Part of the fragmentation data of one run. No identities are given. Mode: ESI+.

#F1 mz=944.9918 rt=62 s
126.0354 72
194.1347 47
249.0635 46
293.2552 54
430.2515 76
532.4059 53
588.9268 49
591.9118 55
593.9641 100
613.2348 63
631.8484 56
695.4369 45
703.8918 55
705.4062 69
713.7461 47
718.9227 59
724.5889 74
742.1865 67
759.6884 62
763.8856 50
841.3256 69
875.8056 71

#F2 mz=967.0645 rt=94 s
203.0871 8
347.1345 8
358.9704 9
518.1826 8
584.7421 9
656.2283 8
675.0705 8
678.5560 8
704.8625 9
751.8846 9
796.6501 7
804.4736 8
807.2274 12
816.4027 8
835.0813 8
921.6828 11
922.0116 100
922.1016 17
923.0053 28
924.0070 15
924.2071 10
943.9823 9

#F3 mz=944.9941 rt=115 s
158.0457 38
179.0891 53
319.1599 28
351.2315 34
395.9414 41
532.2499 56
545.9714 29
555.2255 57
560.2722 38
566.7700 43
567.0540 32
587.1575 40
599.1833 35
673.7385 44
679.0530 43
704.9257 82
738.8757 35
750.6857 38
753.7879 48
781.6843 39
849.1620 68
944.9882 100

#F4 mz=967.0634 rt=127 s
157.0552 9
243.0921 9
281.2452 12
318.8262 9
471.0468 8
638.3807 7
652.0236 11
679.7784 7
701.5730 7
716.8506 8
732.7879 11
743.9311 6
750.8164 8
768.9814 11
776.8177 7
778.7803 7
795.4721 9
806.6456 9
916.4758 8
922.0087 100
923.0164 23
927.2733 9

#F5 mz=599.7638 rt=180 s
134.9830 16
136.0807 100
171.1171 19
175.0753 24
186.1262 18
199.1085 18
203.0679 21
213.1632 26
219.1130 18
219.1483 18
234.1428 20
235.1506 31
259.1711 17
265.7566 16
290.1674 17
348.1171 27
366.1297 56
373.2209 18
437.1959 18
443.2622 17
535.7087 16
571.1986 25

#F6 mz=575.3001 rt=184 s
86.1042 15
175.1210 15
182.0833 16
185.1680 100
186.1684 18
187.1109 16
213.1618 67
234.1451 24
253.1138 19
256.1271 15
260.1955 14
286.0962 19
333.2121 25
341.2154 17
399.2667 21
402.2193 17
444.1833 14
478.7398 31
526.5096 19
557.3021 14
573.3249 24
575.2996 15

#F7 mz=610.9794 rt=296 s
64.9624 21
119.0912 23
129.1067 21
166.0971 21
180.1093 29
201.1251 100
201.9866 20
202.1269 30
209.1599 21
213.1592 25
224.1168 23
229.1215 33
230.1441 20
243.0766 27
317.8296 21
356.2159 21
397.7709 29
409.2385 22
461.1975 34
465.9096 21
475.2670 25
580.8165 24

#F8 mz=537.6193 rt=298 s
113.1104 15
116.1188 16
129.1087 21
136.0800 19
141.1075 23
175.1261 14
201.1248 100
202.1297 20
229.1191 29
242.1509 21
277.1555 24
279.0980 20
373.2228 23
380.1431 23
405.2076 25
427.1316 14
465.2300 18
495.2821 15
502.2898 17
518.2908 21
520.2977 18
531.5988 14

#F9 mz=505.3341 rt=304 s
84.0898 13
111.0645 13
127.0885 14
130.9992 13
137.1043 14
145.1006 12
183.1229 12
209.0793 13
211.1481 17
213.1690 13
255.1706 13
273.1109 16
278.1833 15
292.0988 13
320.1621 12
337.1629 18
348.0906 14
355.1802 13
430.1483 13
445.3237 13
471.3057 14
505.3330 100

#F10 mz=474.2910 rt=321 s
118.9785 11
166.8743 10
173.1487 11
188.1112 10
236.1690 10
242.1386 9
248.0857 11
355.2689 10
362.2205 11
391.7993 10
410.7561 9
413.3224 10
419.9563 10
429.2249 10
431.2779 100
432.2818 24
434.2769 12
437.2955 11
438.2870 12
438.3378 10
443.1997 12
446.2777 10

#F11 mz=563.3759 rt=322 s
86.1085 13
110.0739 12
120.0933 12
129.1065 13
198.1266 12
247.1098 16
304.0932 17
348.1538 12
353.2238 12
354.6561 13
357.2401 16
362.8677 13
363.1972 15
431.2623 14
445.2106 13
449.2842 12
465.2397 13
467.2280 13
467.2581 11
486.3557 11
547.2869 14
563.3748 100

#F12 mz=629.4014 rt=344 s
86.1030 9
129.1155 10
135.1216 10
179.1476 11
206.1751 10
209.1541 9
243.1728 10
245.1264 9
258.1929 9
324.1582 9
325.1180 9
375.2977 11
376.1839 9
395.1469 9
397.0973 9
399.1399 9
410.1721 11
413.2791 9
515.4711 8
612.3932 9
615.0131 9
629.4001 100

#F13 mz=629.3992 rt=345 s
115.0397 7
195.1801 7
201.1288 7
203.0304 9
204.1905 8
209.1283 9
213.1662 8
217.0963 8
235.9643 8
303.1580 9
314.1864 8
343.2529 7
373.2325 13
441.3517 7
455.1514 8
507.4913 7
519.7448 9
529.3006 8
567.2859 8
597.2419 7
600.3176 7
629.4025 100

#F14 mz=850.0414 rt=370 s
124.9352 7
173.0310 6
201.0132 6
229.1658 7
261.1301 8
279.0959 7
361.2148 9
377.2024 7
414.1674 7
415.2039 12
422.1466 6
437.1931 100
438.1963 24
439.2099 8
480.2619 6
515.0289 6
517.3050 6
662.5322 7
685.0024 7
774.2714 7
807.9990 6
809.0110 8

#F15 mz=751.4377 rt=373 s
104.1135 4
140.9502 5
168.1142 4
205.1061 5
233.1665 4
269.2353 4
337.2365 5
435.9685 4
437.1932 100
438.1952 36
439.2039 11
453.1819 4
456.2758 4
465.2233 4
480.2418 5
490.2825 5
527.2536 4
595.1514 5
600.3634 4
664.9492 4
672.3997 4
677.3498 5

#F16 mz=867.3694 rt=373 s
86.1048 3
119.0912 3
133.0731 3
172.0806 2
202.1929 3
251.1193 3
286.1098 3
333.9840 3
343.2158 3
355.2590 2
358.7143 3
430.3256 3
437.1930 5
438.1917 4
439.1953 3
451.3426 3
453.1659 100
454.1710 24
454.2521 2
455.1652 10
456.1724 4
719.3063 3

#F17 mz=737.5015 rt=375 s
105.0749 13
177.0968 15
209.1482 13
306.1172 14
340.1697 13
380.1846 13
421.2238 12
433.8582 12
437.1945 33
437.2642 14
438.1995 29
440.1954 13
476.7673 12
507.1685 13
544.3698 12
611.2226 13
615.2492 14
655.9935 13
681.4427 14
696.3802 12
718.3998 13
737.4966 100

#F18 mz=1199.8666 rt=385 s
274.1334 5
329.8409 7
341.3036 6
413.2671 7
415.2801 92
416.2838 11
416.3236 5
417.2965 7
433.2919 25
433.3409 6
434.2903 8
445.1264 5
457.3123 6
462.2567 6
516.5545 6
803.4528 6
807.2325 5
807.5722 100
808.5762 56
808.6680 10
809.5770 6
810.6917 5

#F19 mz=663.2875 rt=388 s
123.1209 30
125.1154 14
136.9344 14
137.0834 14
144.8349 15
151.0554 17
155.0147 32
173.0257 13
175.1553 17
188.1684 13
227.2702 13
229.0511 28
276.1084 15
298.8367 13
319.2664 22
337.1045 14
337.2722 100
338.2798 39
365.0426 13
370.2660 13
473.2712 18
487.2107 15

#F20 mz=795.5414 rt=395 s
117.0975 13
151.0144 12
157.0999 12
211.1539 10
301.1813 13
305.2658 11
337.2365 12
339.2429 11
353.1825 12
368.3139 12
379.1931 12
412.2438 12
437.2311 11
459.2145 12
473.1890 14
522.2606 12
541.1190 11
553.3019 12
571.3315 11
583.9297 11
664.2316 11
795.5448 100

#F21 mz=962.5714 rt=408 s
104.1166 12
196.1088 17
313.2713 23
328.1609 14
393.2485 14
400.7937 12
436.2789 23
437.2889 17
454.2906 100
455.2065 12
455.2971 29
457.8824 12
492.2301 12
496.3488 14
497.3371 21
514.2307 14
518.3227 12
528.2996 14
544.8991 13
691.1240 13
828.4310 12
832.4179 13

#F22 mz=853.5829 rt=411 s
104.1134 17
104.1377 28
186.0827 17
260.1639 16
337.0422 17
337.2451 17
360.1913 18
378.2993 17
450.2364 19
487.2718 22
488.7693 18
518.3214 61
586.2615 17
638.2798 16
674.2178 19
676.3875 19
700.8987 16
808.0018 34
808.0966 17
821.7610 16
842.4495 18
853.5853 100

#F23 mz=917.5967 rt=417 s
136.0799 5
184.0845 5
229.1922 7
308.2915 8
339.2880 12
419.2576 9
437.9631 7
438.2972 44
439.3082 22
460.2762 11
462.2986 26
477.7751 5
480.3071 100
481.3071 12
481.7373 5
482.2618 16
482.3589 17
483.2664 8
484.2842 5
518.3318 5
544.3325 7
809.4540 6

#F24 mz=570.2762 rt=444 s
104.1155 14
115.9753 18
124.8577 14
124.9432 16
173.0205 15
184.0754 20
242.2827 15
244.1688 16
260.1417 13
293.2313 13
341.3185 14
348.3763 16
372.7220 15
391.2878 13
451.2286 13
465.2334 89
465.3191 13
466.2337 25
483.2484 100
484.2440 37
491.2955 13
528.2904 13

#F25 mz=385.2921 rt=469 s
107.0935 6
121.1082 5
138.1373 5
151.9949 4
166.1227 5
177.1735 4
179.0703 5
184.0736 5
195.0856 6
237.1626 5
241.1095 4
241.1867 5
253.1423 4
258.0969 5
297.2923 4
313.2568 5
324.3252 30
324.3602 4
325.3311 6
327.0931 4
357.7321 5
385.2919 100

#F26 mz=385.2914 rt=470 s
99.0970 4
114.0271 5
121.1082 5
147.1212 4
185.1322 4
197.1483 4
238.7540 4
254.2599 4
260.2537 5
281.2350 4
299.1803 6
307.2206 3
309.1993 4
324.2473 4
324.3269 21
324.3798 3
325.3343 5
327.3006 4
333.2830 4
369.3369 4
380.2233 6
385.2919 100

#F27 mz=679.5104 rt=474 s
114.0971 7
125.0020 8
151.1506 8
184.0790 6
191.0752 7
204.1024 10
266.9179 8
277.0803 7
327.1605 6
349.2733 8
350.2600 7
351.2484 100
352.2509 17
353.2526 9
355.1651 7
425.2643 15
449.2670 7
453.3590 6
462.2695 7
483.2434 10
677.3289 6
677.8050 7

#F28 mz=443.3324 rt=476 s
99.0891 11
107.1058 8
121.1038 8
124.0881 8
133.1051 12
136.0079 10
149.0538 9
150.1503 8
159.8574 11
164.1091 8
173.1348 8
182.1316 8
184.0466 8
186.1424 9
203.0926 10
221.1862 8
224.1643 8
237.1228 8
261.0208 9
313.1653 8
441.2982 9
443.3309 100

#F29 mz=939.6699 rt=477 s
120.0867 5
164.9309 5
252.1313 5
299.3213 4
318.2654 4
374.2122 5
421.2866 5
425.2687 9
426.2637 6
443.8942 4
461.2528 4
484.2445 5
492.1371 4
500.1770 5
535.2961 4
537.3942 100
537.5089 5
538.3934 26
539.3920 14
569.5842 5
592.3321 4
840.9963 4

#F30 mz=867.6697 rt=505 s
155.0092 4
223.8877 4
304.2678 4
313.2731 4
348.2612 4
350.2768 6
377.2950 4
458.2780 4
472.6747 4
481.2618 4
511.8623 4
533.1674 4
535.1567 4
536.4037 4
537.3925 100
538.2430 4
538.3961 39
539.1650 4
539.2388 4
539.3981 17
540.4126 5
865.4939 4

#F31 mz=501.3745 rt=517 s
95.0941 6
124.0904 6
151.0824 8
190.1753 6
193.0561 7
195.0692 6
197.0816 6
197.9392 8
219.1308 7
223.0618 6
228.2034 6
231.1405 6
273.1801 7
277.0972 7
286.1436 6
289.0866 6
323.2213 6
326.1692 6
333.2436 7
334.1950 7
441.3478 6
501.3748 100

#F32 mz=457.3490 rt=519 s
97.0715 8
137.1415 13
141.0257 6
150.1016 6
163.0296 7
176.0984 6
181.1591 6
190.0216 6
191.0148 6
205.1915 7
207.7592 6
233.2302 7
247.2409 6
249.1198 7
332.1137 6
343.1091 6
352.2268 7
371.1462 7
402.3749 6
413.3077 6
447.2553 6
457.3506 100

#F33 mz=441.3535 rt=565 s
105.0770 14
107.0914 13
109.1083 14
113.0063 11
132.1026 11
144.9497 12
160.0988 14
162.9103 9
167.0412 11
192.9896 15
216.7741 11
235.1343 13
251.2483 15
270.0838 12
271.1204 11
285.2462 10
329.1084 12
375.1010 14
383.2683 10
400.7178 11
438.8166 9
441.3533 100

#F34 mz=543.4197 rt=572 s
82.9528 16
133.1097 15
147.8188 16
158.0806 13
167.0760 29
169.0872 13
185.0772 38
192.1469 14
223.0894 14
259.1327 13
263.1060 14
263.2415 13
264.1230 16
311.1495 13
325.2721 13
370.2542 29
434.2562 22
444.1792 13
482.3808 30
510.3971 13
526.3730 13
543.4200 100

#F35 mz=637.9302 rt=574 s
87.0533 51
88.0560 31
89.0716 28
123.8978 31
145.0898 25
165.0893 28
186.1344 27
200.1263 31
203.1293 100
211.0974 45
211.1308 31
234.1722 35
235.1558 28
263.1802 25
271.1123 26
315.2831 31
358.1610 30
535.3222 35
601.5211 37
634.4222 34
636.3610 26
636.4094 27

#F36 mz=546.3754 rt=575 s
163.1006 16
165.0560 20
167.0745 27
181.0933 15
183.0685 24
207.0693 18
209.0850 16
243.0796 15
250.1970 16
269.2123 14
290.1349 15
311.1739 15
312.9296 14
358.1571 15
378.1973 21
379.1997 16
434.2493 41
436.2672 16
503.3177 16
544.3647 19
544.4281 27
546.3737 100

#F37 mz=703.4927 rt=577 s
95.0242 13
117.1039 13
165.1148 13
175.1368 13
184.0758 42
185.0890 15
213.1225 12
216.9643 17
253.0095 15
283.1284 16
294.1338 14
313.1934 14
313.2954 14
320.2260 14
328.9822 15
371.1555 20
465.3174 13
474.9417 13
607.3757 12
643.5640 13
686.6262 14
703.4962 100

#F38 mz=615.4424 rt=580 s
139.0826 17
145.0813 12
153.0946 13
168.9294 13
185.8956 11
197.1315 11
243.0640 14
301.2398 11
311.3105 14
321.0659 13
340.2173 11
347.2526 11
357.1532 12
379.2161 13
395.3084 14
420.3062 12
435.3250 13
457.2950 13
557.3958 11
599.4163 11
612.3828 13
615.4423 100

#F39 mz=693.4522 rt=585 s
115.0852 9
175.1656 9
255.1226 7
278.1067 8
278.1564 8
313.1931 8
317.1773 7
319.2233 8
364.2125 9
373.2765 9
437.2129 13
438.2106 14
465.2441 8
472.7691 9
501.2983 8
505.3463 20
506.3447 9
606.5425 9
689.3889 8
691.4482 11
691.5124 8
693.4528 100

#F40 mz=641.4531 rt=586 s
91.0843 17
190.1632 31
205.0889 19
232.1355 35
234.1485 20
235.1399 28
244.1314 20
253.1422 22
262.1514 21
269.1601 23
280.1562 80
281.1511 30
298.1668 36
299.1723 36
477.3173 100
478.3238 37
526.3818 18
532.2875 34
534.2992 20
638.4335 19
639.4308 51
641.4465 36

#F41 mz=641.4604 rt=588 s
189.1312 12
214.1306 12
216.1488 12
217.1233 18
223.0912 12
232.1370 17
234.1519 32
235.1389 37
253.1708 18
262.1451 38
280.1542 66
298.1727 16
299.1696 17
335.2019 16
408.2683 15
410.2874 26
477.3161 100
477.3607 12
478.3179 44
581.4152 16
586.4096 12
639.4349 24

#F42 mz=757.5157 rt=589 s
117.0991 22
155.1131 23
157.1096 16
157.1315 15
175.1362 33
184.0760 50
189.1375 20
244.1655 31
273.1880 38
331.2232 18
358.7516 15
366.1937 24
389.2555 23
391.2521 16
447.2915 16
453.7356 16
642.4260 20
714.2924 17
754.5188 15
754.5571 23
755.4595 25
757.5148 100

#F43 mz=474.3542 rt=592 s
81.0808 12
128.1169 11
141.0942 9
149.0312 9
153.0566 9
161.1367 11
167.0746 9
171.0735 10
197.0866 10
213.0194 9
250.1060 24
250.9712 9
277.1300 9
289.2284 10
325.2542 10
362.2303 79
363.2287 12
428.3527 10
444.9966 9
471.3231 9
471.3663 9
474.3534 100

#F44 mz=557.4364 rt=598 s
91.9933 24
107.0564 15
115.0822 20
134.0999 16
162.0564 15
165.1173 16
190.1351 18
205.1714 18
211.1017 16
225.0669 22
234.1148 15
252.1280 15
252.1785 16
254.1464 16
385.2203 16
386.2432 16
414.2575 24
441.0549 16
443.2912 18
554.3588 45
555.4042 27
557.4352 100

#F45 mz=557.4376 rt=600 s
137.1416 9
147.0803 11
184.8944 8
205.1147 8
234.1104 12
247.1253 9
254.1460 8
283.2623 10
284.8336 8
301.0952 9
302.1412 8
304.1694 11
317.1814 9
386.2331 11
388.2346 8
392.2832 9
398.2984 8
401.1121 9
498.3622 15
519.3188 8
539.3496 9
557.4354 100

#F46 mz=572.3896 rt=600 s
89.0697 44
174.1334 28
177.0940 32
193.0945 27
194.0957 28
230.1167 26
238.1462 25
266.1406 53
301.0812 24
329.0146 29
331.1562 25
331.8692 26
359.2186 24
359.2789 24
402.2437 26
460.2626 38
461.2966 61
488.3299 32
512.3738 32
569.4527 32
570.4271 26
572.3901 100

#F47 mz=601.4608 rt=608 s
85.0713 6
89.0677 7
111.1209 7
123.1222 7
135.1191 7
166.9947 7
231.1943 8
251.1881 8
256.8463 9
257.0980 6
258.1062 8
281.1181 8
298.1357 6
302.8322 7
311.2963 7
328.2072 9
422.2725 6
433.3652 8
534.0574 6
556.0446 6
580.2983 7
601.4662 100

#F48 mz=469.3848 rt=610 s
95.0978 14
110.1113 13
145.1100 10
154.0898 8
171.0207 10
179.1686 11
184.8942 8
197.1873 8
232.2414 10
237.1135 9
269.1176 9
277.0635 11
281.1582 8
301.0948 10
364.1595 8
375.2355 10
399.3658 10
422.4075 9
427.3078 8
463.7020 8
466.5443 9
469.3851 100

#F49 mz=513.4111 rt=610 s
105.0137 5
121.1060 5
151.1480 4
152.9889 4
207.0577 4
283.2631 6
284.3101 4
284.8735 4
291.1955 4
293.2479 5
297.1104 4
319.7919 4
325.1534 4
351.1082 5
377.2928 5
479.3661 4
480.3372 5
487.3813 4
493.3679 4
498.1790 6
498.2101 4
513.4089 100

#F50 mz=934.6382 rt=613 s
219.1788 27
273.1003 24
415.1714 47
471.2346 36
472.2444 32
527.3026 71
528.3040 49
529.3082 25
581.2359 41
582.2397 24
637.2953 100
638.3098 27
639.4285 35
675.3482 36
693.3688 84
694.3564 42
731.4102 45
749.4260 52
750.4366 38
751.4250 23
861.5549 26
934.6419 23

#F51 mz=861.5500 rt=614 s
83.0577 24
258.1607 13
415.1725 100
416.1761 47
471.2385 68
471.3026 22
472.2388 16
527.2993 98
528.2993 21
563.2288 15
564.2272 22
581.2354 44
583.3605 15
584.3788 21
620.2855 17
634.9846 14
637.2970 24
676.3536 18
732.4216 14
858.5440 13
859.5735 15
861.5573 16

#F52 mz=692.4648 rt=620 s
135.1191 26
154.0306 24
190.8964 34
205.0461 25
216.1414 30
227.1472 25
251.0876 24
253.1056 38
263.0993 26
269.1045 24
280.1547 27
302.1754 25
404.1110 28
573.3981 25
610.4750 38
688.1111 24
688.4753 27
689.4767 94
689.6398 25
690.4762 46
690.9526 39
692.4645 100

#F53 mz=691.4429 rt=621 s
97.0362 13
136.0565 12
181.1001 14
206.1405 12
239.0765 13
251.0924 36
252.1058 13
269.1053 16
290.1410 16
309.1522 30
325.1659 15
329.0685 13
404.1869 18
421.2316 12
610.4641 13
628.4485 31
633.4492 21
687.4394 13
688.4728 83
688.6420 12
689.4751 100
691.4409 48

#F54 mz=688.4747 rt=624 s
133.0891 4
190.9104 4
201.9527 4
218.1606 4
235.1540 5
251.0918 17
262.1495 4
288.1216 6
308.1449 12
464.2333 4
516.3290 7
517.3298 8
570.3817 5
571.3933 5
576.3464 5
628.4532 18
629.4558 5
632.4442 6
650.2177 4
685.4333 43
686.4407 47
688.4763 100

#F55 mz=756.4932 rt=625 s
87.0535 28
145.0891 8
177.1208 9
184.0832 14
200.1235 20
201.1288 8
203.1336 9
206.1409 9
229.1463 12
258.1712 17
287.1855 9
288.9513 8
319.2220 10
334.2094 10
383.2569 9
417.2761 8
531.3423 9
554.8416 9
753.5554 16
754.0234 12
754.5324 11
756.4902 100

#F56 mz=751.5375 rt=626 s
84.0625 15
87.0529 100
99.0892 17
108.0935 15
175.1338 16
177.1181 19
185.1405 16
200.1277 56
201.1288 16
203.1299 46
205.1062 17
224.1675 17
229.1504 19
258.1627 30
261.1765 29
287.1957 18
309.3814 15
332.9822 15
478.3620 17
711.3741 18
747.4781 17
749.5532 27

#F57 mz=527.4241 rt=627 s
54.9174 16
125.1042 14
129.0612 13
132.1070 14
132.9927 15
143.0795 14
144.0942 16
150.1039 14
190.9022 16
292.7001 17
299.3005 13
313.0630 14
319.2838 14
330.9391 14
357.1494 17
358.3976 14
360.1497 16
385.2709 13
457.3034 17
485.3647 13
524.2448 15
527.4273 100

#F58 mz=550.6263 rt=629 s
87.0516 11
107.9714 14
157.1272 13
199.0954 12
205.1656 11
254.1424 17
255.0210 11
259.1068 12
285.8203 11
287.1728 11
293.1797 14
326.2403 10
331.1379 12
344.1381 11
379.0456 10
383.1589 12
384.8261 12
414.2516 11
449.2454 10
531.3002 11
548.3448 12
550.6233 100

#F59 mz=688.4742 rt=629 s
77.1074 9
179.1021 9
186.1233 10
191.9084 17
215.1672 11
216.1404 10
244.1342 16
251.1031 14
262.1437 17
280.1890 10
281.1515 9
306.1272 9
308.1451 22
439.3363 11
517.3373 10
626.4258 19
628.4513 16
629.4490 11
632.4468 21
685.4348 56
686.4362 47
688.4698 100

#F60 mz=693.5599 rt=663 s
97.1126 6
176.0771 10
190.9040 10
191.1026 6
232.1748 6
262.1781 6
276.9677 7
324.8525 7
332.2133 9
334.0273 8
344.4247 7
354.2670 6
373.2091 6
409.2583 6
430.9068 6
475.3056 6
477.3229 6
525.2832 7
638.3199 7
655.0212 7
691.4586 16
693.5605 100

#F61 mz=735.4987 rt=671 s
159.1571 52
173.1591 71
203.0248 55
221.0800 51
240.0970 63
256.1559 58
256.9423 67
262.1687 54
272.1886 69
287.2272 63
291.2332 57
344.9749 61
386.2280 55
387.9879 54
453.2408 55
471.0469 52
511.3947 51
567.4470 60
624.4301 57
673.4445 51
733.4825 98
733.9904 100

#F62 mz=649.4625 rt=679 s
101.0676 10
155.0390 11
167.8746 10
185.0891 13
192.9483 10
213.0805 15
214.0872 10
239.0830 10
245.1607 13
253.0287 13
286.1588 10
291.2197 10
311.3039 11
315.0221 10
355.1429 10
415.0012 10
535.3203 12
537.3362 16
543.4941 10
589.4445 15
647.4445 40
649.4617 100

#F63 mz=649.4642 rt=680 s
144.8351 13
151.9387 12
195.0681 11
213.0827 26
242.2903 10
242.8941 10
258.1484 10
291.1486 13
315.1987 10
344.7722 11
425.2279 10
477.3107 11
511.5165 12
518.3730 10
537.3389 23
538.3337 13
538.4041 11
566.5623 11
589.4324 24
646.4643 12
647.4389 36
649.4641 100

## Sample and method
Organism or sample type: Mus musculus
Acquired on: maXis
Preparation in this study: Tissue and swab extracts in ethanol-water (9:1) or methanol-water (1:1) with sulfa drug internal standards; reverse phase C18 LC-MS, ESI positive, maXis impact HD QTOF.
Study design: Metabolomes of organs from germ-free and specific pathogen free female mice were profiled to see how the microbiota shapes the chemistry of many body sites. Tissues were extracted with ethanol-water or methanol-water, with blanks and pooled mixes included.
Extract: methanol-water (1:1)
Health: healthy
Method: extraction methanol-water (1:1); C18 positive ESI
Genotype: specific pathogen free
Sex: female
Title: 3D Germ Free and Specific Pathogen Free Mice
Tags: mouse
